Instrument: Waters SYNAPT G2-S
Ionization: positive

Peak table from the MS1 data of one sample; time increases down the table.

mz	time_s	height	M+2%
984.304	432	1.0e2	-
948.319	434	3.5e2	-
277.104	434	2.5e2	-
198.190	434	2.4e2	-
721.525	434	2.3e2	-
648.400	434	2.2e2	-
333.074	434	1.6e2	-
158.159	436	2.6e2	-
333.049	436	2.4e2	-
89.053	436	2.3e2	-
374.343	436	2.1e2	-
233.072	436	2.0e2	-
179.030	438	5.6e2	-
349.331	438	3.0e2	-
362.311	438	2.5e2	-
332.297	440	2.2e2	-
415.261	440	1.7e2	-
341.021	443	3.0e2	-
225.203	443	2.9e2	-
393.217	443	2.2e2	-
231.249	443	2.1e2	-
1021.345	445	2.4e2	-
113.100	447	3.3e2	-
546.417	447	1.9e2	-
604.372	447	1.8e2	-
364.325	449	3.1e2	-
1023.349	449	2.9e2	-
875.295	449	2.4e2	-
332.996	449	2.3e2	-
947.329	451	3.9e2	-
211.142	451	3.1e2	-
181.029	453	3.6e2	-
460.491	453	3.4e2	-
346.351	453	2.7e2	-
984.321	453	2.0e2	-
85.069	453	1.3e2	-
381.255	456	4.7e2	-
721.539	456	3.3e2	-
316.307	456	2.5e2	-
332.815	456	2.0e2	-
128.111	458	5.6e2	-
585.305	458	2.2e2	-
332.984	458	1.5e2	-
149.017	458	1.4e2	-
120.976	460	3.6e2	-
112.889	460	3.5e2	-
948.327	460	3.2e2	-
269.095	460	1.6e2	-
460.486	462	4.8e2	-
124.018	462	4.7e2	-
541.277	462	3.2e2	-
947.319	462	2.6e2	-
732.167	462	2.5e2	-
389.259	462	2.0e2	-
581.278	462	1.6e2	-
388.399	464	4.9e2	-
687.231	464	3.5e2	-
138.049	464	2.3e2	-
59.053	464	2.0e2	-
669.334	464	1.9e2	-
268.260	464	1.9e2	-
333.056	464	1.5e2	-
611.207	467	4.7e2	-
139.996	467	4.3e2	-
376.360	467	2.9e2	-
332.977	467	1.8e2	-
129.095	469	2.4e2	-
753.265	471	2.7e2	-
258.233	471	2.4e2	-
415.042	471	1.8e2	-
255.215	471	1.7e2	-
113.101	473	3.7e2	-
217.101	473	3.5e2	-
91.047	473	2.1e2	-
195.116	473	1.8e2	-
528.528	473	1.8e2	-
134.112	475	4.0e2	-
835.281	475	3.7e2	-
344.249	475	3.6e2	-
688.225	475	3.1e2	-
225.156	475	2.7e2	-
144.922	475	2.4e2	-
110.089	475	2.3e2	-
114.886	475	1.6e2	-
199.187	477	4.5e2	-
327.382	477	3.1e2	-
70.058	477	2.7e2	-
198.193	477	2.1e2	-
274.260	477	1.7e2	-
73.077	477	1.5e2	-
246.231	480	4.1e2	-
277.102	480	3.5e2	-
343.297	480	2.1e2	-
332.900	480	1.9e2	-
511.227	480	1.2e2	-
1054.343	482	5.6e2	-
285.333	482	4.1e2	-
335.342	482	4.0e2	-
320.296	482	3.4e2	-
762.235	482	2.9e2	-
818.397	482	2.2e2	-
202.213	482	2.0e2	-
169.092	482	1.7e2	-
156.036	484	5.1e2	-
162.895	484	2.7e2	-
542.579	484	1.8e2	-
285.336	486	5.3e2	-
731.167	486	4.6e2	-
409.288	486	3.7e2	-
570.617	486	3.6e2	-
362.311	486	3.5e2	-
693.202	486	3.3e2	-
376.363	486	2.7e2	-
1055.335	488	5.0e2	-
171.144	488	4.6e2	-
409.189	488	4.0e2	-
516.257	488	3.2e2	-
120.095	488	3.0e2	-
415.258	488	2.8e2	-
780.180	488	2.2e2	-
215.253	488	2.0e2	-
89.053	490	2.1e2	-
687.226	493	5.1e2	-
332.358	493	3.8e2	-
429.094	493	3.4e2	-
1129.368	493	2.6e2	-
210.119	493	1.8e2	-
581.272	493	1.3e2	-
551.646	495	2.7e2	-
130.153	495	2.1e2	-
282.050	495	2.0e2	-
738.266	495	1.7e2	-
487.510	497	5.1e2	-
479.288	497	3.4e2	-
910.282	497	2.7e2	-
162.428	497	2.7e2	-
162.436	499	3.3e2	-
283.178	499	3.1e2	-
162.448	499	1.8e2	-
231.249	501	2.4e2	-
430.094	501	2.0e2	-
629.335	501	1.9e2	-
1054.347	503	5.5e2	-
58.058	503	3.3e2	-
243.216	503	3.1e2	-
270.313	503	2.7e2	-
415.039	503	2.5e2	-
269.301	503	2.1e2	-
362.308	506	4.2e2	-
259.254	506	2.6e2	-
200.232	506	1.8e2	-
752.269	508	4.1e2	-
346.347	508	2.9e2	-
1128.367	508	2.6e2	-
271.199	508	2.4e2	-
437.243	508	2.2e2	-
625.303	508	1.9e2	-
332.207	510	5.3e2	-
984.319	510	4.4e2	-
144.921	510	4.0e2	-
693.205	510	3.6e2	-
388.394	510	2.9e2	-
178.868	512	4.5e2	-
982.307	512	4.4e2	-
186.053	512	4.1e2	-
181.103	512	3.6e2	-
537.181	512	2.7e2	-
219.184	512	1.3e2	-
611.199	514	4.9e2	-
429.096	514	4.1e2	-
318.281	514	3.8e2	-
1131.367	514	3.3e2	-
215.253	514	2.5e2	-
762.259	514	2.2e2	-
761.237	517	5.3e2	-
269.230	517	3.0e2	-
542.579	517	2.3e2	-
248.235	517	1.5e2	-
585.303	519	4.2e2	-
211.140	519	3.9e2	-
910.292	521	5.1e2	-
388.259	521	3.8e2	-
300.291	521	2.6e2	-
98.089	521	2.4e2	-
149.018	521	2.1e2	-
608.399	521	1.7e2	-
409.184	523	3.9e2	-
1057.351	523	3.6e2	-
497.248	523	2.9e2	-
415.261	523	2.6e2	-
251.172	523	2.1e2	-
83.078	523	1.6e2	-
539.251	525	2.9e2	-
732.173	525	2.8e2	-
530.540	525	1.5e2	-
233.075	527	3.3e2	-
132.095	527	2.9e2	-
368.428	527	2.2e2	-
343.298	530	2.5e2	-
195.117	532	5.0e2	-
